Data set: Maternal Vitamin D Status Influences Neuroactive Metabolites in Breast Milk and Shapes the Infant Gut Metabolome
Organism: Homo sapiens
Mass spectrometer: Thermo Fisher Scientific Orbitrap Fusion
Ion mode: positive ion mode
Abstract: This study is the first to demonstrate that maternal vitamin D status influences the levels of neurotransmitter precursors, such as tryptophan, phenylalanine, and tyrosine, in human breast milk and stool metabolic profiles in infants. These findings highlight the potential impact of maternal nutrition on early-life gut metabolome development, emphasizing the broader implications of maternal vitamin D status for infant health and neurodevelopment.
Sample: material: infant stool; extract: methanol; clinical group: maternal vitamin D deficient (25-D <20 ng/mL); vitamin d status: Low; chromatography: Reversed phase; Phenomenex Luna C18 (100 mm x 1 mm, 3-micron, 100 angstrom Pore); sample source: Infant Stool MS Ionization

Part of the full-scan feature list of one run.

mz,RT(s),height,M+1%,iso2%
228.136,877,5.2e4,-,-
127.016,877,5.0e4,-,-
360.274,879,1.3e5,20,-
386.290,879,3.4e4,29,-
302.102,882,6.3e4,19,-
471.241,882,5.5e4,39,-
319.129,882,1.4e5,18,-
255.065,883,3.4e4,-,-
501.291,885,3.1e4,-,-
371.329,885,5.5e4,-,-
368.241,886,3.3e4,-,-
372.274,887,3.9e4,-,-
375.201,887,3.9e4,21,-
414.300,887,5.9e4,35,-
315.134,887,5.4e4,21,-
251.190,887,3.7e4,-,-
358.197,887,2.8e4,-,-
202.144,888,6.4e4,-,-
130.123,888,4.5e4,-,-
373.185,888,3.0e4,-,-
453.249,889,3.0e4,57,-
252.635,889,1.2e5,22,-
470.347,889,6.4e4,35,-
512.304,889,4.4e4,36,-
524.206,889,3.6e4,38,-
522.235,889,3.6e4,27,42
537.238,889,3.4e4,33,-
452.249,889,3.4e4,65,-
450.321,889,3.3e4,-,-
129.055,889,8.7e4,-,-
519.227,889,7.6e4,43,-
432.311,890,1.3e5,30,-
388.342,890,5.2e4,-,-
390.253,890,4.7e4,-,-
447.271,890,4.8e4,28,-
560.253,890,4.0e4,37,-
300.199,891,5.4e4,20,-
451.305,891,5.2e4,34,-
418.262,891,3.7e4,37,-
330.264,893,1.6e5,22,-
430.316,893,3.6e4,27,-
144.138,894,6.1e4,11,-
387.253,895,4.0e4,-,-
483.244,896,3.1e4,-,-
455.336,896,2.9e4,38,-
222.149,898,7.0e4,15,-
259.169,898,7.2e4,27,-
423.274,899,1.5e5,25,-
274.274,901,4.7e4,18,-
581.255,901,4.6e4,20,-
251.164,903,1.7e5,16,-
269.175,903,2.9e4,-,-
386.192,903,3.6e4,-,-
432.241,903,2.7e4,-,-
468.213,904,1.7e5,26,-
156.966,904,3.0e4,-,-
470.228,904,8.6e4,25,-
260.258,905,1.2e5,-,-
532.203,907,8.8e4,26,8
301.285,907,7.8e4,19,-
445.189,907,3.3e4,24,-
275.139,907,7.6e4,17,-
366.264,907,6.4e4,-,-
534.218,907,6.2e4,-,-
538.337,907,3.1e4,31,-
410.290,909,3.5e4,23,-
585.270,910,5.9e4,-,-
330.264,910,4.8e4,-,-
425.289,910,3.3e4,29,-
389.159,910,3.2e4,-,-
407.170,910,3.0e4,28,-
166.086,911,3.5e4,-,-
236.128,912,1.5e5,14,-
453.321,914,6.9e4,28,-
371.331,914,5.3e4,-,-
368.280,914,3.3e4,25,-
369.242,914,5.3e4,-,-
387.253,915,1.8e5,27,-
405.263,915,4.6e4,29,-
421.258,916,3.8e4,31,-
578.416,916,3.6e4,36,-
587.787,916,1.0e5,-,-
436.251,916,4.1e4,-,-
272.177,918,3.7e4,-,-
542.350,919,3.2e4,-,-
413.170,921,6.5e4,25,-
371.334,921,3.2e4,-,-
384.274,922,3.6e4,-,-
292.144,922,3.0e4,-,-
367.269,922,9.1e4,25,-
371.329,922,5.5e4,-,-
296.177,923,1.1e5,37,-
385.233,923,7.6e4,-,-
423.274,923,6.8e4,30,-
125.096,923,5.8e4,-,-
389.251,923,3.5e4,-,-
302.215,924,1.2e5,17,7
412.327,924,3.3e4,-,-
403.092,924,3.0e4,23,-
282.701,924,6.8e4,-,-
